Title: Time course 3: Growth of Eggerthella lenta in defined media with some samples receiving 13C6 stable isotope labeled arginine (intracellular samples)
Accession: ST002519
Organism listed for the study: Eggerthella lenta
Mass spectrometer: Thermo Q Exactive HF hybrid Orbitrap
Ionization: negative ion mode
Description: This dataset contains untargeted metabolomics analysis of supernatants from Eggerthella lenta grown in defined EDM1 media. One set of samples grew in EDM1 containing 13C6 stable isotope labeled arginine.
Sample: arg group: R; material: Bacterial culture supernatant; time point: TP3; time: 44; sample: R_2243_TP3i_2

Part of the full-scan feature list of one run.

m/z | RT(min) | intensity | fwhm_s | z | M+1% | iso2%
135.9451 | 3.40 | 1.7e4 | 45 | - | - | -
105.9690 | 3.41 | 1.4e4 | 8 | - | - | -
134.0142 | 3.42 | 3.0e4 | 5 | - | - | -
234.9342 | 3.44 | 2.3e4 | 7 | - | - | -
200.0314 | 3.44 | 1.9e4 | 5 | - | - | -
168.0666 | 3.44 | 1.3e4 | 30 | - | - | -
93.0459 | 3.45 | 1.6e5 | 6 | 1 | 7 | -
133.0506 | 3.45 | 4.2e4 | 9 | - | - | -
282.9662 | 3.45 | 1.7e4 | 7 | - | - | -
248.8873 | 3.45 | 1.5e4 | 95 | - | - | -
192.9110 | 3.46 | 1.6e4 | 23 | - | - | -
85.9997 | 3.48 | 1.7e5 | 30 | - | - | -
91.0189 | 3.48 | 3.9e4 | 8 | - | - | -
61.9969 | 3.48 | 3.7e4 | 7 | - | - | -
113.0067 | 3.48 | 2.5e4 | 8 | - | - | -
212.1293 | 3.48 | 1.6e4 | 7 | - | - | -
214.9358 | 3.48 | 1.6e4 | 7 | - | - | -
61.9791 | 3.49 | 4.1e4 | 11 | - | - | -
165.0225 | 3.49 | 3.9e4 | 7 | - | - | -
221.8425 | 3.49 | 2.5e4 | 70 | - | - | -
182.9887 | 3.49 | 2.2e4 | 7 | - | - | -
146.9065 | 3.49 | 1.6e4 | 26 | - | - | -
220.8731 | 3.49 | 1.2e4 | 13 | - | - | -
90.9881 | 3.50 | 4.9e4 | 15 | - | - | -
68.0142 | 3.50 | 4.4e4 | 135 | - | - | -
112.9639 | 3.50 | 3.1e4 | 18 | - | - | -
163.8974 | 3.50 | 2.2e4 | 52 | - | - | -
105.9696 | 3.50 | 1.4e4 | 21 | - | - | -
68.9959 | 3.51 | 1.7e5 | 5 | - | - | -
134.0143 | 3.51 | 2.8e4 | 18 | - | - | -
112.9888 | 3.53 | 2.9e4 | 2 | - | - | -
231.9940 | 3.53 | 1.3e4 | 26 | - | - | -
321.9039 | 3.55 | 1.2e4 | 30 | - | - | -
85.9997 | 3.58 | 1.6e5 | 4 | - | - | -
89.0245 | 3.58 | 1.5e5 | 4 | - | - | -
140.9861 | 3.58 | 5.9e4 | 27 | - | - | -
219.9301 | 3.58 | 1.2e4 | 17 | - | - | -
180.9731 | 3.58 | 1.2e4 | 21 | - | - | -
315.8336 | 3.59 | 5.1e4 | 56 | - | - | -
177.9032 | 3.59 | 1.6e4 | 24 | - | - | -
113.0086 | 3.60 | 2.9e4 | 5 | - | - | -
194.9059 | 3.65 | 1.2e4 | 58 | - | - | -
122.9756 | 3.65 | 1.2e4 | 76 | - | - | -
181.0507 | 3.66 | 1.2e4 | 21 | - | - | -
212.1326 | 3.69 | 2.3e4 | 62 | - | - | -
128.0101 | 3.70 | 4.0e4 | 5 | - | - | -
112.9809 | 3.70 | 1.4e4 | 13 | - | - | -
229.0389 | 3.70 | 1.2e4 | 12 | - | - | -
89.0398 | 3.73 | 1.6e4 | 8 | - | - | -
117.0427 | 3.74 | 3.6e4 | 5 | - | - | -
85.9997 | 3.75 | 1.6e5 | 5 | - | - | -
233.9358 | 3.75 | 5.4e4 | 11 | - | - | -
185.0069 | 3.75 | 2.9e4 | 7 | - | - | -
128.0101 | 3.75 | 1.8e4 | 5 | - | - | -
216.9442 | 3.77 | 8.9e4 | 9 | - | - | -
73.0295 | 3.77 | 8.2e4 | 9 | - | - | -
201.9971 | 3.77 | 5.3e4 | 8 | - | - | -
257.9476 | 3.77 | 2.9e4 | 9 | - | - | -
269.9114 | 3.77 | 2.2e4 | 8 | - | - | -
296.9301 | 3.77 | 1.9e4 | 9 | - | - | -
298.9307 | 3.77 | 1.5e4 | 10 | - | - | -
379.8655 | 3.77 | 1.3e4 | 36 | - | - | -
218.9445 | 3.77 | 1.3e4 | 8 | - | - | -
243.8813 | 3.77 | 1.3e4 | 11 | - | - | -
172.9543 | 3.77 | 1.2e4 | 10 | - | - | -
206.9154 | 3.78 | 6.2e4 | 9 | - | - | -
90.9884 | 3.78 | 4.6e4 | 5 | - | - | -
61.9797 | 3.78 | 4.0e4 | 9 | - | - | -
113.0086 | 3.78 | 2.4e4 | 6 | - | - | -
224.8271 | 3.78 | 2.2e4 | 45 | - | - | -
241.8847 | 3.78 | 2.2e4 | 11 | - | - | -
284.9319 | 3.78 | 1.5e4 | 11 | - | - | -
364.8741 | 3.78 | 1.2e4 | 30 | - | - | -
99.0089 | 3.79 | 5.5e4 | 11 | - | - | -
208.9125 | 3.80 | 1.5e4 | 9 | - | - | -
277.8612 | 3.80 | 1.3e4 | 7 | - | - | -
279.8577 | 3.82 | 1.7e4 | 11 | - | - | -
117.0142 | 3.82 | 1.5e4 | 8 | - | - | -
140.9861 | 3.83 | 5.6e4 | 7 | - | - | -
146.9723 | 3.83 | 1.3e4 | 15 | - | - | -
130.0510 | 3.84 | 9.3e4 | 9 | - | - | -
143.0350 | 3.84 | 5.0e4 | 11 | - | - | -
256.8223 | 3.84 | 1.5e4 | 46 | - | - | -
106.9865 | 3.84 | 1.3e4 | 105 | - | - | -
282.8413 | 3.86 | 3.6e4 | 32 | - | - | -
66.0098 | 3.86 | 2.6e4 | 160 | - | - | -
176.0387 | 3.86 | 2.2e4 | 14 | - | - | -
99.0452 | 3.86 | 1.3e4 | 23 | - | - | -
212.0165 | 3.87 | 1.9e4 | 13 | - | - | -
119.9470 | 3.90 | 2.7e4 | 77 | - | - | -
231.9983 | 3.90 | 1.4e4 | 50 | - | - | -
171.9470 | 3.92 | 1.2e5 | 22 | - | - | -
111.0200 | 3.92 | 1.1e5 | 45 | - | - | -
115.0208 | 3.92 | 7.5e4 | 25 | - | - | -
259.8164 | 3.92 | 6.4e4 | 47 | - | - | -
178.9204 | 3.92 | 4.6e4 | 23 | - | - | -
99.9259 | 3.92 | 4.1e4 | 20 | - | - | -
316.9095 | 3.92 | 2.9e4 | 75 | - | - | -
91.0004 | 3.92 | 1.9e4 | 5 | - | - | -
273.9271 | 3.92 | 1.6e4 | 22 | - | - | -
